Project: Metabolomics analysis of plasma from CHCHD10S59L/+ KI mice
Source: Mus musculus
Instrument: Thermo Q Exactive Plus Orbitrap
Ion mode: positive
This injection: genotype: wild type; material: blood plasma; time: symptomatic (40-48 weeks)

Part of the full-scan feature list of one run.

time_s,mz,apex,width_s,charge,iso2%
1065,246.182,3.4e5,2,1,-
1065,124.087,2.5e5,16,-,-
1065,296.259,2.4e5,2,-,-
1066,59.061,2.6e5,6,-,-
1067,104.108,1.1e6,2,-,-
1067,97.040,2.5e5,2,-,-
1068,228.098,3.3e5,3,1,-
1068,74.061,3.1e5,2,-,-
1068,104.071,2.5e5,9,-,-
1069,355.012,3.9e5,21,-,-
1069,242.643,2.5e5,3,2,-
1070,315.635,2.5e5,3,2,-
1071,146.166,3.4e5,3,1,-
1071,125.987,9.0e5,13,1,-
1071,83.061,4.3e5,23,-,-
1071,167.013,9.8e5,13,-,-
1071,74.061,3.5e5,5,-,-
1071,143.997,3.0e5,12,-,-
1072,84.960,5.7e5,13,-,-
1072,88.040,2.6e5,17,-,-
1074,74.061,3.6e5,2,-,-
1075,242.114,1.7e6,2,1,-
1075,357.009,2.5e5,19,-,-
1075,119.090,8.1e5,39,1,-
1075,151.097,2.4e5,30,-,-
1075,104.108,1.7e6,2,1,-
1075,139.988,4.9e5,1,-,-
1075,303.885,4.4e5,1,-,-
1075,97.040,4.1e5,3,-,-
1075,500.840,3.2e5,1,-,-
1075,170.118,3.1e5,4,-,-
1075,116.972,2.7e5,1,-,-
1075,523.856,2.5e5,1,1,-
1076,184.986,3.6e5,4,-,-
1076,69.046,2.9e5,23,-,-
1078,74.061,4.2e5,4,-,-
1078,114.056,2.9e5,199,-,-
1079,74.061,4.4e5,2,-,-
1080,72.082,2.9e5,4,-,-
1080,74.061,4.0e5,1,-,-
1081,224.129,1.9e6,35,-,-
1081,315.081,6.7e5,24,-,-
1081,102.056,6.6e5,30,-,-
1081,271.141,4.0e5,3,1,-
1083,60.045,4.7e5,70,-,-
1083,74.061,4.5e5,2,-,-
1084,236.096,4.0e5,30,-,-
1084,74.061,4.3e5,2,-,-
1084,88.040,3.3e5,12,-,-
1085,346.010,1.1e6,40,1,-
1085,225.132,2.8e5,31,-,-
1086,132.066,3.8e5,1,-,-
1086,294.102,3.6e5,31,-,-
1086,72.082,2.7e5,7,-,-
1086,74.061,4.4e5,2,-,-
1088,132.066,4.4e5,2,-,-
1089,102.092,4.1e5,42,-,-
1089,191.103,4.0e5,34,1,-
1089,73.029,2.5e5,5,-,-
1091,74.061,4.5e5,3,-,-
1091,104.071,3.4e5,28,-,-
1092,74.061,4.6e5,2,-,-
1093,205.083,5.8e5,35,-,-
1093,134.045,2.9e5,68,-,-
1093,73.029,2.5e5,3,-,-
1094,263.088,3.5e5,34,-,-
1095,60.045,5.7e5,30,-,-
1095,151.626,8.0e5,4,2,-
1097,74.061,5.6e5,6,-,-
1099,73.029,2.7e5,6,-,-
1100,122.061,2.9e5,18,-,-
1103,74.061,5.2e5,2,-,-
1104,74.061,5.3e5,1,-,-
1104,132.066,5.1e5,17,-,-
1104,88.040,3.6e5,20,-,-
1105,74.061,5.4e5,1,-,-
1107,73.029,2.7e5,4,-,-
1109,74.061,5.2e5,4,-,-
1109,114.056,5.0e5,29,-,-
1109,102.056,4.2e5,9,-,-
1110,102.092,4.7e5,20,-,-
1111,73.029,3.0e5,3,-,-
1111,74.061,5.2e5,2,-,-
1112,88.040,3.5e5,7,-,-
1112,104.071,3.5e5,14,-,-
1112,500.840,3.9e5,4,1,23
1113,72.082,2.8e5,18,-,-
1113,74.061,5.9e5,5,-,-
1114,132.066,5.8e5,14,-,-
1115,102.092,4.6e5,5,-,-
1115,73.029,2.9e5,5,-,-
1116,73.029,2.5e5,1,-,-
1117,102.056,4.2e5,6,-,-
1117,72.082,2.6e5,3,-,-
1118,74.061,5.8e5,1,-,-
1119,74.061,6.2e5,2,-,-
1120,132.066,6.0e5,1,-,-
1121,74.061,5.9e5,2,1,-
1122,102.092,4.9e5,10,-,-
1123,73.029,3.0e5,7,-,-
1125,114.056,5.7e5,16,-,-
1125,72.082,3.3e5,7,-,-
1125,282.280,5.1e5,1,1,-
1126,74.061,6.2e5,2,-,-
1127,122.061,4.6e5,28,-,-
1127,74.061,6.3e5,4,-,-
1127,73.029,3.2e5,5,-,-
1130,102.056,4.3e5,14,-,-
1130,72.082,3.1e5,12,-,-
1130,74.061,5.9e5,1,-,-
1131,132.066,6.6e5,16,-,-
1132,73.029,2.8e5,1,-,-
1133,73.029,3.2e5,3,-,-
1135,150.092,2.4e5,4,-,-
1136,69.046,2.5e5,14,-,-
1136,81.071,3.8e5,41,-,-
1138,60.045,5.8e5,22,-,-
1138,72.082,2.9e5,1,-,-
